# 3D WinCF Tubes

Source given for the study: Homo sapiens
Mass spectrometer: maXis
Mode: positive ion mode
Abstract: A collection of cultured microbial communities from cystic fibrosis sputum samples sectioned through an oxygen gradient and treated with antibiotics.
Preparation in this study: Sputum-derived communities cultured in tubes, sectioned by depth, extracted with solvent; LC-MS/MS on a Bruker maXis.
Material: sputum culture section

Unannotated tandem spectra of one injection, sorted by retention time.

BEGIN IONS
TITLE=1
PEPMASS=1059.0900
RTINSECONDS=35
93.064 6
103.051 5
104.052 7
112.897 4
121.060 57
122.065 6
138.087 100
139.092 9
147.110 7
636.829 6
659.164 6
662.777 7
718.372 6
922.009 25
922.997 12
923.993 4
END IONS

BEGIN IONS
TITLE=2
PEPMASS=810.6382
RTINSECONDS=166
126.048 13
128.067 8
138.047 29
146.075 16
168.062 19
170.078 42
171.102 9
173.092 8
188.089 100
188.118 9
189.090 12
200.060 11
204.084 10
206.098 8
236.074 13
346.037 8
387.134 12
404.151 13
405.151 16
419.752 10
421.145 33
467.249 9
606.117 8
607.601 8
608.232 55
609.225 12
610.234 9
624.292 9
END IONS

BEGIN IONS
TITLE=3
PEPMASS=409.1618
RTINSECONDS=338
95.057 8
109.098 13
111.113 9
124.117 11
135.001 10
137.106 14
144.069 9
163.151 12
184.071 11
202.108 12
205.180 10
227.185 11
228.226 9
232.880 11
253.199 11
264.271 13
277.200 13
282.143 13
287.060 9
289.103 9
292.226 12
295.125 10
303.125 9
339.223 8
365.279 9
366.762 9
371.211 8
409.161 100
END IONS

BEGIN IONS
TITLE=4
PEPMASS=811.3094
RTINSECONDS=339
108.882 4
176.078 3
194.958 3
201.103 4
217.045 3
251.154 4
265.264 5
279.156 4
341.247 4
342.979 4
346.330 5
364.736 4
408.856 3
409.164 5
422.265 4
425.135 100
425.213 4
425.982 4
426.138 20
427.136 13
427.205 4
428.751 4
456.760 3
486.965 3
517.129 4
517.179 4
532.204 4
563.967 3
END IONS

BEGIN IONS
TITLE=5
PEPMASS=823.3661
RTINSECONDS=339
120.073 12
161.101 11
162.044 8
180.079 8
195.094 11
239.947 12
257.146 8
327.195 9
380.122 12
381.193 8
382.852 8
394.198 10
408.655 8
409.162 39
410.167 25
426.132 10
437.194 100
438.191 62
439.199 20
457.304 10
476.920 8
559.906 8
579.060 9
603.678 9
660.942 12
662.957 13
717.053 12
819.973 10
END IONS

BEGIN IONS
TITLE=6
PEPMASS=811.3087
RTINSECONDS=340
102.052 8
127.038 7
158.008 6
224.094 7
329.071 6
375.986 5
395.973 5
409.157 9
410.156 5
411.171 9
412.167 5
416.760 7
425.002 7
425.137 100
426.138 30
426.253 7
427.134 16
427.267 6
437.193 7
438.192 6
473.250 6
505.023 7
523.181 6
537.155 7
596.156 7
687.137 5
693.211 6
742.982 7
END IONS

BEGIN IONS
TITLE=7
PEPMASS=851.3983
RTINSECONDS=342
119.091 14
135.074 17
158.055 16
176.068 15
190.100 16
228.989 15
278.045 11
409.166 13
410.184 14
424.310 13
426.023 12
437.194 100
438.198 18
439.199 15
459.850 13
463.300 11
481.410 15
482.178 13
482.990 12
522.204 11
543.184 11
577.201 12
616.888 11
617.130 13
688.931 13
710.907 15
772.718 12
808.001 18
END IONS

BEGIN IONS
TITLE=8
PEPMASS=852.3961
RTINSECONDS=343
164.924 10
188.075 10
224.008 10
228.923 10
242.996 10
273.046 9
273.953 8
330.103 9
335.212 9
408.997 11
429.918 8
437.194 100
438.193 19
439.291 10
440.192 8
484.884 8
490.353 11
569.130 9
613.009 8
624.212 9
633.044 9
656.682 10
680.235 11
687.341 9
745.000 8
807.969 9
808.030 10
821.591 10
END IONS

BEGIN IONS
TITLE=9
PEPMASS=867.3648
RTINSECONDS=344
104.113 10
150.983 13
203.099 9
209.123 10
312.148 12
322.959 10
339.114 9
370.212 9
435.056 13
437.198 9
437.298 12
439.216 10
447.121 10
453.166 100
453.381 10
454.167 34
455.168 29
456.157 9
458.860 13
469.284 10
534.840 10
578.324 11
588.879 9
691.809 10
699.958 9
707.018 12
747.954 9
800.970 14
END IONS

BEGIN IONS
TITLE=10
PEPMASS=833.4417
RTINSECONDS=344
80.942 16
104.003 13
129.094 11
155.078 15
181.145 9
184.071 30
260.960 11
290.153 15
300.066 10
302.212 12
302.827 11
328.768 13
336.283 14
354.296 9
357.198 11
364.804 9
413.290 11
419.246 17
437.191 100
438.196 24
439.193 9
490.974 10
557.998 9
568.656 9
605.560 11
647.145 11
690.638 9
783.219 9
END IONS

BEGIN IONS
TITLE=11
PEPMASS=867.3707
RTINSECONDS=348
124.916 4
175.051 4
222.879 4
226.074 5
256.079 4
264.265 4
289.801 5
326.120 4
368.668 4
392.046 4
419.862 4
437.192 14
438.200 5
448.096 4
453.167 100
454.170 32
455.166 16
456.169 6
457.886 3
464.280 6
473.193 4
564.240 4
581.367 4
604.518 4
623.858 3
772.070 4
852.651 4
864.510 5
END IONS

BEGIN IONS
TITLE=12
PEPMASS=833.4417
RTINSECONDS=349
184.069 3
437.192 100
438.197 34
439.197 10
END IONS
